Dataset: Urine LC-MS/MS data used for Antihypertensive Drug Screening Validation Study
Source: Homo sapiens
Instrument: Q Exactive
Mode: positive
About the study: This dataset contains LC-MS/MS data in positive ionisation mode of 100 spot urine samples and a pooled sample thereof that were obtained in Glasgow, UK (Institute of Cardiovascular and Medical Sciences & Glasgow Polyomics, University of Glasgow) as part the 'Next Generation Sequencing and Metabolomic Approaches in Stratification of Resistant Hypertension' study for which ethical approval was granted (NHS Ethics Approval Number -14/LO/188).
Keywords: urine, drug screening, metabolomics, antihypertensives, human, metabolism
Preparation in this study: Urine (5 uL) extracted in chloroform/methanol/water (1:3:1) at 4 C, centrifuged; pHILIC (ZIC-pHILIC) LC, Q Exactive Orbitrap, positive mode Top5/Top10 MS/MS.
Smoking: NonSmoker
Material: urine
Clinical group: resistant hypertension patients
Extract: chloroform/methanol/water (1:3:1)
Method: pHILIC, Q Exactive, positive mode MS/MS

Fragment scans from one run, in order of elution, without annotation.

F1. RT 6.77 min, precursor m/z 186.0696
Top: 62.9294 121.9666 123.0793
High: 144.9827
Low: 54.0342 55.0419 70.0288 82.0525 88.8892 103.9554 112.0758 125.1077 140.1074 140.1184

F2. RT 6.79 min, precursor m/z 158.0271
Top: 158.0268
High: 113.0295
Mid: 112.0219
Low: 70.0649 70.9949 85.0108 98.0601 100.0755 117.1015 140.0164

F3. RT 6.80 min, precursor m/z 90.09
Top: 72.0806
High: 90.0914
Mid: 70.0650
Low: 67.0904

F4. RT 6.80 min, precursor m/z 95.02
Top: 53.9978 54.0343
Low: 67.0294 68.0497

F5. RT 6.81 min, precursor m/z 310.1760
Top: 84.0445 130.0502
High: 91.0544
Mid: 129.0655 136.0755 147.0766 265.1201
Low: 56.0498 83.0600 101.0712 219.1121 247.1076 248.0913

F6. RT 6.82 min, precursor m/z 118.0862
Top: 58.0655 118.0859
Mid: 59.0731 76.0760 100.0757
Low: 53.0389

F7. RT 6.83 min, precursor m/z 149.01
Top: 125.9976
High: 62.9294
Mid: 149.0126
Low: 59.0494 73.0650 115.9514 121.9655

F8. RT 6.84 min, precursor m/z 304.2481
Top: 111.1165
High: 69.0701
Mid: 199.1688
Low: 53.0023 55.0545 130.0657

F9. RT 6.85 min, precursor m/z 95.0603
Top: 53.9977 54.0343
Mid: 95.0600
Low: 67.0289 68.0497

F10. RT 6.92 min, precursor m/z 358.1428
Top: 140.0162 166.0324 208.0416
High: 271.0735
Mid: 96.0444 121.0104 149.0058 182.0267 225.0693 295.0733 313.0838
Low: 133.0524 184.0424 253.0640

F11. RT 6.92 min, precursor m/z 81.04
Top: 54.0343
High: 53.9977

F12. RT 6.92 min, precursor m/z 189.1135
Top: 107.0605 189.1129
High: 66.0341 148.0870
Low: 70.0649 106.9051

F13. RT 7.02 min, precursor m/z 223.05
Top: 148.0628 223.0524
Mid: 119.0606 120.0690 181.0434 190.0734
Low: 80.0498 136.0228 149.0247 164.0177 177.1115 182.0270 182.0807 189.8824

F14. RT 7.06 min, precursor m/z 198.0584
Top: 108.0442 109.0526
High: 156.0480 198.0590
Mid: 80.0492
Low: 81.0571 141.0240 150.0548 151.0621

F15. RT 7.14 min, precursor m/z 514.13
Top: 152.0711 232.0259
High: 110.0597 249.0534
Low: 65.0387 92.0497 108.0443 111.0442 130.0500

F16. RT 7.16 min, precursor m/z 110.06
Top: 92.0496 110.0597
High: 65.0387
Low: 58.9990 84.9490

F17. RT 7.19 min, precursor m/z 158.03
Top: 158.0268
High: 113.0294
Mid: 112.0218
Low: 70.0652 70.9953 72.0027 80.0497 85.0107 86.0188 98.0602 140.0165

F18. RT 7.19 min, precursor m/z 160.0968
Top: 98.0602 142.0866
High: 70.0651 86.0597 100.0756 160.0967
Mid: 69.0337 98.0961 115.0251 124.0762
Low: 56.0498 68.0491 96.0809 114.0172

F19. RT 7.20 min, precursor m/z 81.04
Top: 54.0343
High: 53.9978

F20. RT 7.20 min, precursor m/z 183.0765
Top: 123.0549 183.0774
Mid: 95.0602 107.0606
Low: 54.0342 68.0496 96.0686 108.0442 122.0472 124.0631 137.0718 140.0585 168.0515

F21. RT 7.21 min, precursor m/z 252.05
Top: 177.0555
High: 89.0388 117.0330 145.0278
Mid: 149.0592
Low: 63.0231 78.0462 91.0543 106.0413 111.0630 134.0359 135.0437 153.0743 235.0270

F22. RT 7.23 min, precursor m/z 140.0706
Top: 125.0467 140.0712
Mid: 96.0443
Low: 68.0496 81.0447 97.0523 98.0601 122.0421 124.0395

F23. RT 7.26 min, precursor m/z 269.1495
Top: 100.0756
High: 169.1333 269.1497
Mid: 84.0804
Low: 58.0652 72.0447 81.0336 82.0653 144.0800 155.0271 164.1073 181.0439 227.0495 235.0282

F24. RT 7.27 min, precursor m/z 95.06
Top: 53.9978 54.0343
High: 95.0600
Low: 67.0294 68.0496

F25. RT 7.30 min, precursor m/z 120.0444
Top: 65.0388 92.0497 120.0441
Low: 110.0597

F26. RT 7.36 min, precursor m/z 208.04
Top: 121.0102 166.0321 208.0416
High: 149.0054
Mid: 133.0524
Low: 94.0649 97.0104 106.9596 122.0601 138.0371 149.0299 167.0170 190.0886 195.8491

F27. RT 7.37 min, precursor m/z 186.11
Top: 123.0794
Mid: 62.9294 121.9667
Low: 54.0343 55.0420 70.0289 82.0527 112.0756 140.0715 140.1074 144.9830 168.1013 186.1101

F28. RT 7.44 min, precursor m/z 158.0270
Top: 158.0267
High: 113.0294
Mid: 112.0218
Low: 70.9949 72.0027 85.0107 120.0440 121.9654 123.0548 125.0705 140.0163 154.0612

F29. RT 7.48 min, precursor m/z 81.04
Top: 54.0343
High: 53.9978
Low: 53.0389

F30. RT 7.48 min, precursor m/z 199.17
Top: 158.0267
High: 113.0293
Mid: 112.0217
Low: 69.0700 70.9953 85.0107 111.1164 140.0163 156.0648 171.0879

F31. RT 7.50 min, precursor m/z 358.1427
Top: 140.0160 208.0440
High: 166.0321 271.0732
Mid: 96.0443 121.0104 149.0056 225.0691 295.0732 313.0829
Low: 133.0521 182.0264 184.0417 253.0627

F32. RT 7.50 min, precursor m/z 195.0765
Top: 120.0440
High: 92.0497
Mid: 65.0388
Low: 68.0129 95.0240 154.0611

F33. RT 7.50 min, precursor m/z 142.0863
Top: 68.0498 142.0865
High: 96.0810
Low: 56.0497 82.0652 86.0604 114.0553

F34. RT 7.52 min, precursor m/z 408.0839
Top: 258.0307 286.0275 304.0365
High: 230.0369
Mid: 126.0460 139.0548 167.0737 332.0685 362.0402 408.0846
Low: 152.0623 166.0649 175.0307 229.0282

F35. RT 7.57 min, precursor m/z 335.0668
Top: 335.0691
Mid: 152.0322 206.0244 247.0526 248.0355 293.0551
Low: 123.0457 175.8706 204.0085 213.1074 317.0569

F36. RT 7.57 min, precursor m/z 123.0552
Top: 123.0548
High: 95.0602
Mid: 54.0343
Low: 55.0179 59.0240 65.0188 68.0496 82.0286 96.0443

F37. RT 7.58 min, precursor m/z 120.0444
Top: 92.0497
High: 65.0388 120.0441
Low: 53.0027

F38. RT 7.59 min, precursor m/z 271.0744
Top: 140.0163
High: 96.0444 182.0269
Mid: 112.0219 166.0325 208.0416
Low: 100.0755 108.0443 121.0105 130.0505 149.0058 150.0550 162.0215 169.1329

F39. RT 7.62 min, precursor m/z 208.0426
Top: 166.0325 208.0418
High: 121.0104 149.0057
Mid: 133.0523
Low: 94.0649 105.0569 122.0600 138.0371 148.0220 149.0299 165.0246 167.0169 190.0860

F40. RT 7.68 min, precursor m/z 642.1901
Top: 140.0161
High: 96.0443 166.0323 208.0416 313.0835
Mid: 121.0104 149.0055 225.0691 271.0734 295.0731
Low: 112.0216 133.0522 182.0269 253.0640

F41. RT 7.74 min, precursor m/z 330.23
Top: 140.0162 208.0417
High: 166.0324
Mid: 96.0443 121.0104 149.0056 182.0269 225.0695 271.0738 313.0841
Low: 112.0218 133.0523 253.0641 295.0739

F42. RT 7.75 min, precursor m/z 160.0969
Top: 100.0756
High: 142.0867
Mid: 58.0653 60.0812 68.0498 96.0810 160.0969
Low: 55.0545 56.0500 59.0733 70.0652 86.0598 101.0599 114.0914

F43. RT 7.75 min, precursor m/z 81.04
Top: 54.0343
Mid: 53.9978

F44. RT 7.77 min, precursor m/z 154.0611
Top: 154.0614
High: 68.0131 95.0242 136.0501
Low: 52.0185 69.0446 110.0707

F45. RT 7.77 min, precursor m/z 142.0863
Top: 68.0498 142.0867
High: 96.0811
Low: 56.0498 114.0554

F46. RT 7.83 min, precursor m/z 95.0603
Top: 53.9978 54.0343
Mid: 95.0602
Low: 68.0497

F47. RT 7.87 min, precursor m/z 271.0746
Top: 140.0164
High: 96.0445 182.0270
Mid: 166.0326 208.0418
Low: 68.0497 108.0443 112.0219 121.0104 133.0529 149.0056 162.0223 225.0691 229.0652

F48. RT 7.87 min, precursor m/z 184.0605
Top: 125.0230
High: 79.0180 184.0613
Mid: 69.0338 96.0444 97.0287
Low: 51.0234 68.0497 109.0520 124.0396 142.0321

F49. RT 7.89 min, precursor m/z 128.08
Top: 128.0824
High: 57.0449
Mid: 86.0598
Low: 58.0651 82.0653

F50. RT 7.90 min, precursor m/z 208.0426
Top: 166.0325 208.0418
High: 121.0105 149.0058
Mid: 133.0524 167.0556
Low: 104.0500 122.0601 124.0514 138.0371 148.0220 149.0299 165.0246 167.0170

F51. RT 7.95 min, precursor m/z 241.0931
Top: 128.0453
Mid: 67.0181 110.0346 127.0616
Low: 55.0291 57.0338 82.0399 97.0285 125.1078 136.0499 241.0929

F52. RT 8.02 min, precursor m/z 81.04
Top: 54.0343
High: 53.9978
Low: 61.0311

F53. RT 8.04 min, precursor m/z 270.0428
Top: 140.0161
High: 96.0443 182.0267
Mid: 109.0525 110.0597 112.0216 154.0320
Low: 80.0497 108.0442 192.0120 196.0440 208.0412 224.0385 270.0438

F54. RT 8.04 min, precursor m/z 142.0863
Top: 142.0866
High: 68.0498 96.0810 100.0756
Mid: 56.0499
Low: 55.0543 70.0399 70.0649 82.0653 83.0729 114.0553 114.0911

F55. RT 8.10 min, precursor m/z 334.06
Top: 158.0267
High: 112.0217 113.0293
Mid: 140.0162 334.0591
Low: 70.9947 85.0107 97.0284 298.0386 316.0471

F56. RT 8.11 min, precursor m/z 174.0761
Top: 128.0712
Mid: 69.0334 86.0597 100.0754 114.0553 174.0766
Low: 64.9274 71.0493 82.0652 109.9492 128.0163 156.0645

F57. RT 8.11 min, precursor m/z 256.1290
Top: 84.0810
High: 151.0868 168.1131
Mid: 56.0499 85.0286 210.1230
Low: 69.0449 82.0651 97.0394 99.0549 125.0702 139.0873 214.1192 238.1207

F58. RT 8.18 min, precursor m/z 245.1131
Top: 84.0810 98.0600
High: 70.0654 74.0239 140.0708 140.1072 144.0660 168.0656 186.0756
Mid: 55.0183 60.0448 109.0289 114.0553 199.1075

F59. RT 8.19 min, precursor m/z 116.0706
Top: 98.0601 116.0710
High: 55.0183 70.0650
Low: 55.0543 56.0497 68.0496 69.0334 72.0444 98.0969

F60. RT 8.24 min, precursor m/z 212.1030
Top: 109.0760 212.1047
High: 95.0607 96.0681
Mid: 68.0495 124.0875 136.0869 153.0658 168.1126
Low: 81.0454 83.0604 126.1037 166.0965 170.0917

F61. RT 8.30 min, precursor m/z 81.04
Top: 54.0344
High: 53.9978
Low: 53.0389

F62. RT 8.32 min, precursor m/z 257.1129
Top: 257.1135
High: 108.0443 125.0706
Mid: 53.0390 80.0492 82.0653 131.0490 240.0876
Low: 69.0335 81.0571 107.0486 109.0528 149.0230 195.0664

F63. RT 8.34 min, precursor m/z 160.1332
Top: 160.1334
High: 58.0653 60.0811
Mid: 59.0732
Low: 55.0543 57.0337 59.0492 100.0754

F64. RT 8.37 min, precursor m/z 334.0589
Top: 158.0267
High: 112.0219 113.0295
Mid: 334.0592
Low: 70.9948 85.0108 97.0287 140.0164 298.0375 316.0473

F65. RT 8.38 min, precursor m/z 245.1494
Top: 84.0810
High: 140.1075 245.1481
Mid: 112.0758 115.0542 130.0868 170.0591 185.1291
Low: 56.0498 67.0544 70.0649 85.0650 203.1382 227.0847

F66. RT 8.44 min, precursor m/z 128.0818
Top: 128.0823
High: 57.0449 86.0598
Low: 82.0653 125.0746

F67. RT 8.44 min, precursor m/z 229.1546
Top: 229.1534
High: 70.0651
Mid: 142.0867
Low: 58.0653 60.0811 68.0496 96.0810 98.0601 114.0543 114.0911 124.0749

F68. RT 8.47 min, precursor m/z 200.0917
Top: 125.0238
High: 79.0544 84.0808
Mid: 69.0334 97.0646 125.0596 144.1022 172.0968 182.0446 200.0890
Low: 53.0390 107.0496 126.0553 136.0755

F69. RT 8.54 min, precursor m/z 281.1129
Top: 84.0444 130.0502
High: 107.0489
Mid: 129.0654 147.0769 152.0712
Low: 53.0389 56.0498 79.0544 83.0607 101.0713 135.0440

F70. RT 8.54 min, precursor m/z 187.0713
Top: 86.0604
Mid: 96.0683 141.0655 169.0601 187.0723
Low: 69.0335 87.0441 95.0600 97.0757 100.0754 123.0548 125.0705 128.0697 146.0804

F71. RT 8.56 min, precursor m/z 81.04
Top: 54.0343
High: 53.9978
Low: 58.0097 74.8947

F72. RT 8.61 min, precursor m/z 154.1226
Top: 154.1230
High: 55.0181 137.0960
Mid: 67.0546 91.0545 95.0857 109.1013 119.0855
Low: 81.0696 93.0700 96.0443 110.0959 136.0755 136.1117

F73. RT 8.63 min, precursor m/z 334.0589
Top: 158.0268
High: 113.0295
Mid: 112.0219
Low: 70.9949 85.0107 140.0164 316.0469 334.0583

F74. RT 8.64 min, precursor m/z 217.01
Top: 193.9980
High: 62.9293
Mid: 122.9615 125.0229 217.0135
Low: 69.0335 72.0810 112.0510 123.9819 175.9879 182.0458 200.0568

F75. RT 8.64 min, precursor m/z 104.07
Top: 87.0442
High: 69.0336 86.0598
Low: 58.0651 104.0712

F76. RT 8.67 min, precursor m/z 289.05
Top: 193.9982
High: 62.9294 289.0477
Mid: 114.0657 122.9616 217.0139
Low: 112.0499 121.9655 123.9819 125.0706 151.9770 175.9901

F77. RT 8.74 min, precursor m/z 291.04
Top: 195.9968
High: 64.9274 291.0431
Mid: 124.9591 125.9803 219.0123
Low: 70.0649 71.0600 84.0810 111.9644 112.0510 123.9649 177.9866

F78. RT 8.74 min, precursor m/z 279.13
Top: 166.0730
Mid: 114.0658 124.0501 167.0558
Low: 107.0236 142.0612 149.0230 149.0451

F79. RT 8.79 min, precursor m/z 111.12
Top: 69.0700
High: 83.0607
Mid: 55.0547 70.0649

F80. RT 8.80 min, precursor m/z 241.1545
Top: 241.1533
Mid: 58.0652 84.0811
Low: 70.0650 98.0960 128.1071 144.1013 168.1010 196.0966

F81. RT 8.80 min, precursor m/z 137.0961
Top: 55.0183
High: 67.0543 91.0543 137.0959
Mid: 81.0696 93.0700 119.0855
Low: 53.0389 69.0699 79.0545 81.0018 85.0948 95.0856 107.9921

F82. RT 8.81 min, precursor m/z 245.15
Top: 84.0811
High: 140.1074 245.1481
Mid: 112.0758 130.0868 185.1297 203.1381
Low: 67.0544 74.0964 86.0967 97.0884 126.0917 139.1233 172.1329

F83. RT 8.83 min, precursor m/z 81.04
Top: 54.0343
Mid: 53.9978

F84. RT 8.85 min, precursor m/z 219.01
Top: 195.9969
High: 64.9275
Mid: 124.9593 219.0129
Low: 111.9644 112.0510 125.9800 138.9755 177.9866

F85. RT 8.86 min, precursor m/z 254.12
Top: 141.0653
High: 95.0600
Mid: 96.0685
Low: 68.0496 85.0286 114.0669

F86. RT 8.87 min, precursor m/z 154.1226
Top: 154.1230
Mid: 55.0180 67.0545 95.0858 137.0960
Low: 55.0547 69.0699 72.0444 80.0491 91.0543 93.0700 109.1012 119.0855 144.1374

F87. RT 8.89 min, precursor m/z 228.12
Top: 114.0657 115.0694
Mid: 115.0624
Low: 86.0711 87.0742

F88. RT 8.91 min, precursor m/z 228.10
Top: 114.0657 115.0694
Mid: 115.0624
Low: 86.0710

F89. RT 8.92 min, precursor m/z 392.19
Top: 114.0668 166.0728
Mid: 167.0559
Low: 107.0247 124.0500 149.0454 190.8565

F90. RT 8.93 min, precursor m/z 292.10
Top: 116.0711
Mid: 64.9274 195.9973
Low: 55.0547 56.0136 70.0599 70.0649 81.9132 85.0286 109.9361 197.0005 246.1014

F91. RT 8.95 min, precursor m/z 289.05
Top: 193.9983
High: 62.9294 289.0479
Mid: 114.0659 122.9616 123.9820 217.0134
Low: 109.9667 112.0500 121.9667 136.9772 151.9770 166.0041 175.9872
